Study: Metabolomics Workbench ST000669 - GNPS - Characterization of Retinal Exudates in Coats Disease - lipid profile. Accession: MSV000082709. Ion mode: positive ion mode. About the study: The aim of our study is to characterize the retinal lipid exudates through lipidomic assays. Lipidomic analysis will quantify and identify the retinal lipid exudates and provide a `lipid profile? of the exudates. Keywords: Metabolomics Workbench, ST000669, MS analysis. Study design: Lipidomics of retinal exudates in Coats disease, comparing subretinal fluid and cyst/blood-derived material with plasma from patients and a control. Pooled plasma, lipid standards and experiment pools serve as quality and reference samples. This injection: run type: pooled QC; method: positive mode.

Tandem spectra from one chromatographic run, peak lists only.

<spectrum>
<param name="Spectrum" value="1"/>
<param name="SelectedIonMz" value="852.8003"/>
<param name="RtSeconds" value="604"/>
<m_z>852.797 849.957 835.666 817.659 801.633 577.521 565.528 553.486 551.497 184.074 102.128 88.117</m_z>
<int>100.0 2.4 2.4 7.9 2.4 10.6 3.3 3.3 3.9 18.9 43.0 2.1</int>
</spectrum>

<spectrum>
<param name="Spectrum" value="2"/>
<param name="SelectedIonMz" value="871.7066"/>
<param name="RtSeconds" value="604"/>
<m_z>854.729 836.721 600.506 599.504 598.490 597.487 578.523 576.506 575.503 574.490 573.488 572.476 571.472 550.491</m_z>
<int>89.0 13.4 47.1 21.6 83.1 41.5 13.4 100.0 54.9 98.4 55.9 23.1 11.4 21.4</int>
</spectrum>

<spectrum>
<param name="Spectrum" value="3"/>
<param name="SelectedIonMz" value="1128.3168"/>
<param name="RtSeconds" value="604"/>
<m_z>1128.310 1111.288 651.144 577.123 503.107 429.089 415.034 369.123 355.071 341.018 295.105 281.052 221.085 207.033</m_z>
<int>100.0 5.0 1.2 2.3 6.5 18.3 1.9 1.8 16.7 3.3 2.7 6.0 5.3 1.0</int>
</spectrum>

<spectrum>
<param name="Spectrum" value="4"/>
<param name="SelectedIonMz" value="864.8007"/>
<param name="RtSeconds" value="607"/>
<m_z>864.793 847.739 763.605 605.549 591.513 591.480 579.535 577.519 575.515 553.516 551.503 549.494 197.080 88.113</m_z>
<int>100.0 1.5 0.9 2.3 0.8 0.7 1.6 12.5 0.7 1.1 6.2 1.4 1.0 25.3</int>
</spectrum>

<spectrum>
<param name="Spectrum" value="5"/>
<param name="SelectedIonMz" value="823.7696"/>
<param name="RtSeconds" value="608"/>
<m_z>606.546 578.515 577.509 576.504 552.497 551.494 550.480 549.477 548.473 526.479 525.476 524.469 523.465 522.458</m_z>
<int>19.5 72.5 73.3 32.3 31.7 35.6 100.0 98.4 48.0 48.8 71.9 80.5 70.3 34.2</int>
</spectrum>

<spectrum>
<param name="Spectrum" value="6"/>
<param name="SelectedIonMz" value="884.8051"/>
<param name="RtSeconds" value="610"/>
<m_z>867.740 866.833 849.731 625.515 611.502 603.539 601.520 599.501 597.486 589.517 587.503 585.487 563.500 561.488</m_z>
<int>62.0 24.5 7.1 9.2 7.2 5.7 13.3 60.6 27.5 52.2 100.0 30.5 14.7 8.2</int>
</spectrum>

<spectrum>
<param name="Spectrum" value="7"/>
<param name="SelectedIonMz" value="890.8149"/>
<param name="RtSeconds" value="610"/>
<m_z>890.807 887.957 873.746 617.521 605.542 603.533 591.503 579.532 578.523 577.516 575.501 88.113</m_z>
<int>100.0 0.5 5.0 0.9 0.8 6.4 0.7 10.6 0.9 13.2 4.9 25.7</int>
</spectrum>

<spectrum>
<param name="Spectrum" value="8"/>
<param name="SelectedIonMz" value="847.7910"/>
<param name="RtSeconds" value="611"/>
<m_z>830.729 602.522 601.518 578.521 576.505 575.502 574.490 573.487 552.506 551.503 550.489 549.487 548.475 547.472</m_z>
<int>26.3 59.7 23.7 6.6 73.7 36.4 94.3 45.8 17.1 8.8 100.0 58.5 60.0 33.6</int>
</spectrum>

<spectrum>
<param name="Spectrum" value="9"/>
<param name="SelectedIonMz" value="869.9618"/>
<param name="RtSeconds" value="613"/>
<m_z>853.740 853.684 782.570 625.525 599.491 597.486 596.482 577.518 575.504 573.504 573.477 551.485 549.491 184.074</m_z>
<int>30.7 14.5 100.0 14.4 47.0 84.7 16.4 17.6 97.2 22.5 53.4 22.8 40.9 23.4</int>
</spectrum>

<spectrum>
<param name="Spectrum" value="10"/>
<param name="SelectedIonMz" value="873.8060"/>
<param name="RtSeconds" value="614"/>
<m_z>856.743 838.735 602.521 601.520 600.505 599.502 578.522 577.519 576.504 575.500 574.490 573.488 263.238 261.223</m_z>
<int>73.7 10.5 34.5 16.0 93.4 59.2 39.9 22.9 100.0 73.8 50.4 29.5 7.2 5.8</int>
</spectrum>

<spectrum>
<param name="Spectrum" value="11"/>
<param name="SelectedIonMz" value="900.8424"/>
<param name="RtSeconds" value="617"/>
<m_z>883.766 865.752 627.527 626.522 605.542 604.540 603.526 602.523 601.513 600.507 599.502 578.522 577.511 576.505</m_z>
<int>76.9 10.7 13.1 9.7 23.5 20.5 100.0 85.6 97.7 68.2 25.4 5.4 10.3 8.9</int>
</spectrum>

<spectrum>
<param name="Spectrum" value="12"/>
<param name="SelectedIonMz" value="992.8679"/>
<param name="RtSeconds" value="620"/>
<m_z>992.855 975.811 975.777 975.726 975.673 956.761 932.720 932.651 905.742 879.689 828.703 603.526 551.502 88.113</m_z>
<int>100.0 1.2 6.5 0.9 1.5 2.0 10.4 1.3 2.8 1.8 1.3 1.0 2.4 19.5</int>
</spectrum>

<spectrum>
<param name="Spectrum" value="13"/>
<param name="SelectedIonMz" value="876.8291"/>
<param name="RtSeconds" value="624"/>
<m_z>873.984 859.764 841.749 605.539 604.537 603.523 602.520 601.518 579.523 578.519 577.509 576.504 575.502 263.237</m_z>
<int>3.6 27.8 5.4 10.8 9.0 98.7 85.4 27.7 79.9 76.9 100.0 84.9 32.1 4.0</int>
</spectrum>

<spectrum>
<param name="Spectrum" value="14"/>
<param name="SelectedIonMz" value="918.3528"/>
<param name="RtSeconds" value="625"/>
<m_z>918.346 614.896 613.888 612.884 611.910</m_z>
<int>76.6 19.2 100.0 18.5 2.1</int>
</spectrum>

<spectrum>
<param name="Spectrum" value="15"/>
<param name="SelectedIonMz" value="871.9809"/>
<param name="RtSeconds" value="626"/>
<m_z>855.755 854.746 784.588 784.556 601.519 599.504 577.521 575.503 573.485 572.582 563.503 551.497 537.482 184.075</m_z>
<int>22.9 15.3 29.6 18.0 18.2 100.0 54.8 92.6 37.4 14.2 21.3 23.4 14.4 25.4</int>
</spectrum>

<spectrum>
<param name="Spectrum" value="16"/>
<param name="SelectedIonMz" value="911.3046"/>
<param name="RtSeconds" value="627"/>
<m_z>911.303 613.882 612.885 611.876 610.872 609.865 608.858 607.853 606.848 605.841 604.543 604.501 603.526 589.516</m_z>
<int>100.0 2.0 4.4 7.4 11.6 15.3 19.6 19.6 16.4 2.0 0.8 0.7 0.7 1.0</int>
</spectrum>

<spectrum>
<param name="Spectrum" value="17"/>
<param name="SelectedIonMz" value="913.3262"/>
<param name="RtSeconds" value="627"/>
<m_z>913.318 895.865 894.865 614.627 613.889 612.883 611.877 610.872 609.865 608.859 607.852 592.538 591.533 264.267</m_z>
<int>100.0 1.5 3.9 1.0 4.0 9.1 15.9 24.4 29.4 25.9 2.1 0.9 2.1 1.0</int>
</spectrum>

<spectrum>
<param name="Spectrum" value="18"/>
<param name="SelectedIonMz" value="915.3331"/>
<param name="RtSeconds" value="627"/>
<m_z>915.331 614.896 613.891 612.885 611.879 610.872 609.867</m_z>
<int>100.0 1.4 10.1 25.4 43.5 40.2 3.6</int>
</spectrum>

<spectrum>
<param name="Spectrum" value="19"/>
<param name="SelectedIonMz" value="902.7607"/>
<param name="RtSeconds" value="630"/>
<m_z>885.780 867.767 629.542 628.537 607.559 605.541 604.538 603.527 602.522 601.516 600.508 579.524 578.521 577.512</m_z>
<int>33.8 4.4 9.2 6.9 3.5 57.9 50.5 100.0 77.0 36.3 11.5 7.2 6.8 4.7</int>
</spectrum>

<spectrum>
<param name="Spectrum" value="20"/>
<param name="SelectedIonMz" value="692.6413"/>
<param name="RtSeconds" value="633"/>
<m_z>675.600 371.359 370.356 369.352 162.136 161.132 147.116 135.116</m_z>
<int>2.6 64.6 100.0 43.1 2.1 2.9 3.4 2.2</int>
</spectrum>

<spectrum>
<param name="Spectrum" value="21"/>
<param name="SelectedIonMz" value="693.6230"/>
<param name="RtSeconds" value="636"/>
<m_z>693.626 676.596 372.360 371.358 370.353 369.352 259.238 243.212 216.179 175.148 162.136 161.133 147.119 135.120</m_z>
<int>45.0 4.7 39.4 100.0 84.0 30.2 4.4 2.8 3.4 2.7 2.7 3.7 2.9 2.8</int>
</spectrum>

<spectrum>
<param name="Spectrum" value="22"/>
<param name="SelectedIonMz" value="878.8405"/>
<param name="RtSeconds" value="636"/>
<m_z>861.780 607.555 605.539 604.536 603.533 581.539 580.537 579.522 578.520 577.516 576.507 575.502 266.255 265.252</m_z>
<int>8.9 2.8 80.8 71.0 21.5 10.7 9.4 100.0 97.6 47.1 11.2 3.8 2.4 2.7</int>
</spectrum>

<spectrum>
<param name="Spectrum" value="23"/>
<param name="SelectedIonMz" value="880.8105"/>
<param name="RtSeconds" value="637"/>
<m_z>880.810 863.782 607.544 606.540 605.540 604.536 583.539 582.538 581.530 580.527 579.524 578.519 577.514 576.501</m_z>
<int>100.0 1.7 9.9 15.3 10.4 4.0 0.8 1.3 15.2 23.9 20.3 10.2 2.9 0.9</int>
</spectrum>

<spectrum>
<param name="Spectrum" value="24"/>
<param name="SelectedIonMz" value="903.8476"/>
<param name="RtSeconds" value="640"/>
<m_z>886.794 630.554 629.549 606.554 605.550 604.537 603.534 602.523 601.519 578.523</m_z>
<int>11.1 6.0 2.3 28.4 14.5 100.0 58.3 32.9 16.8 3.0</int>
</spectrum>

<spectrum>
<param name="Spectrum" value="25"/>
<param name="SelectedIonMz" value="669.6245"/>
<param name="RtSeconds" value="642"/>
<m_z>669.627 372.361 371.359 370.355 369.351 162.135 161.132 148.119 147.116</m_z>
<int>50.2 50.0 100.0 80.6 23.7 2.8 2.3 2.6 2.4</int>
</spectrum>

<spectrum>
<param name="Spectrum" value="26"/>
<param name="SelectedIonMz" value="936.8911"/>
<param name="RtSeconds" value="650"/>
<m_z>936.891 591.566 102.128 88.113</m_z>
<int>100.0 0.7 3.0 23.4</int>
</spectrum>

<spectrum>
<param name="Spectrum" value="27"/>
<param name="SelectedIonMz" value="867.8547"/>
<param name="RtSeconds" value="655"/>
<m_z>580.537 579.534</m_z>
<int>100.0 59.8</int>
</spectrum>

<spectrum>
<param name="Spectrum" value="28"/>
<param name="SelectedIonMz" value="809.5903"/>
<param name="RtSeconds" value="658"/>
<m_z>809.593 767.583 750.571 749.574 381.233 370.352 369.352 339.222 321.211 287.091 184.073</m_z>
<int>64.3 7.6 8.5 100.0 13.9 2.0 41.8 3.1 12.4 2.3 5.5</int>
</spectrum>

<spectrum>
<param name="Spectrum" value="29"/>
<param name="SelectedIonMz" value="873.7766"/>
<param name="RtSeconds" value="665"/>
<m_z>873.774 856.744 786.601 758.556 603.526 602.533 602.510 600.503 599.510 579.535 576.504 575.495 339.303 184.071</m_z>
<int>100.0 3.6 15.3 1.3 1.5 1.7 1.7 5.7 1.4 15.5 11.3 5.3 3.3 2.0</int>
</spectrum>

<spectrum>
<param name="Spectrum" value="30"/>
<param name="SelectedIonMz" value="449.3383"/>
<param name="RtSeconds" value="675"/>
<m_z>449.332 59.063</m_z>
<int>100.0 91.3</int>
</spectrum>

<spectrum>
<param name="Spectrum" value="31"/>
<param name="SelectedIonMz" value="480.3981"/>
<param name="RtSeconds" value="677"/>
<m_z>480.396 372.964 89.116 88.112</m_z>
<int>100.0 4.7 42.6 82.9</int>
</spectrum>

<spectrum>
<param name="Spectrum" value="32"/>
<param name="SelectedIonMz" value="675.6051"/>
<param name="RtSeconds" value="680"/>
<m_z>658.454 640.627 307.271 307.248 306.258 184.070 57.080</m_z>
<int>5.9 100.0 8.1 4.1 16.2 3.1 5.2</int>
</spectrum>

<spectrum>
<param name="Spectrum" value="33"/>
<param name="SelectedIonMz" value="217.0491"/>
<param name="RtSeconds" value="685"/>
<m_z>175.984 173.078 158.012 157.978 156.986 98.974 54.988</m_z>
<int>31.5 3.5 100.0 13.3 3.3 99.8 5.9</int>
</spectrum>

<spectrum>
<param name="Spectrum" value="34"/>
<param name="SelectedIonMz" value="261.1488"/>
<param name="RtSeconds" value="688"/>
<m_z>261.151 220.053 201.057 200.049 200.023 160.037 159.998 159.031 158.994 142.034 141.006 140.002 99.978 98.975</m_z>
<int>8.5 15.6 22.3 9.9 9.9 33.7 36.5 12.1 31.4 13.0 27.5 24.8 23.2 100.0</int>
</spectrum>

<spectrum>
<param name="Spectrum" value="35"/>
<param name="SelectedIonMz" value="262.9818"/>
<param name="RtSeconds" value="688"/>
<m_z>262.980 246.126 203.112 203.073 162.004 161.063 143.056 143.038 143.020 119.019 104.992 101.949 101.007 83.000</m_z>
<int>100.0 6.0 16.1 17.8 11.3 13.5 20.2 16.7 17.3 7.4 35.8 5.3 24.7 4.4</int>
</spectrum>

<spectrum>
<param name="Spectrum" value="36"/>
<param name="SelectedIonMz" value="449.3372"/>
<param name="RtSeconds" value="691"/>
<m_z>449.340 431.902 284.909 102.128 59.087 59.062</m_z>
<int>100.0 3.1 2.0 4.9 1.6 74.6</int>
</spectrum>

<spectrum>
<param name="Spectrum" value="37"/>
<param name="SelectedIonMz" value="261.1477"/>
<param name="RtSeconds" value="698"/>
<m_z>201.068 177.003 160.035 160.004 159.995 159.030 158.995 142.033 141.004 140.015 140.001 116.986 99.979 98.974</m_z>
<int>12.9 8.0 45.4 10.5 7.6 5.7 33.3 14.0 21.5 8.9 25.0 5.7 27.6 100.0</int>
</spectrum>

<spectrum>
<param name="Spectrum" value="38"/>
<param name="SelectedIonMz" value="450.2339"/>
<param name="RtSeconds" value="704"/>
<m_z>450.230 433.208 432.888 420.309 389.190 345.152 320.918 210.948 208.952 173.082 155.072 98.984 60.064 59.063</m_z>
<int>48.5 100.0 30.2 3.5 3.4 4.0 15.2 3.7 4.3 3.4 17.6 7.1 3.8 28.2</int>
</spectrum>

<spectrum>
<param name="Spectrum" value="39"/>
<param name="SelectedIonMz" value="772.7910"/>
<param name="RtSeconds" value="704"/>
<m_z>772.787 755.764 545.533 531.512 492.542 475.523 473.504 403.421 347.371 184.074 181.196 167.180 153.161 139.151</m_z>
<int>100.0 89.8 2.9 3.8 15.3 42.8 2.7 3.3 5.1 19.4 5.9 3.6 2.9 6.9</int>
</spectrum>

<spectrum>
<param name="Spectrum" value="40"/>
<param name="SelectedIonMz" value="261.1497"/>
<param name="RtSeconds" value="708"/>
<m_z>242.977 201.062 201.024 177.011 160.035 159.997 159.032 158.996 142.035 141.004 140.001 99.979 98.975 54.989</m_z>
<int>19.9 23.3 13.8 9.7 22.0 25.4 19.2 28.4 15.2 22.4 21.6 32.9 100.0 9.0</int>
</spectrum>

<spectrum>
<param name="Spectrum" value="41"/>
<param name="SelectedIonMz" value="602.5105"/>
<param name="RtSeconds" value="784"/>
<m_z>602.512 537.258 483.358 413.267 212.118 88.113</m_z>
<int>100.0 3.0 4.6 1.6 35.4 57.1</int>
</spectrum>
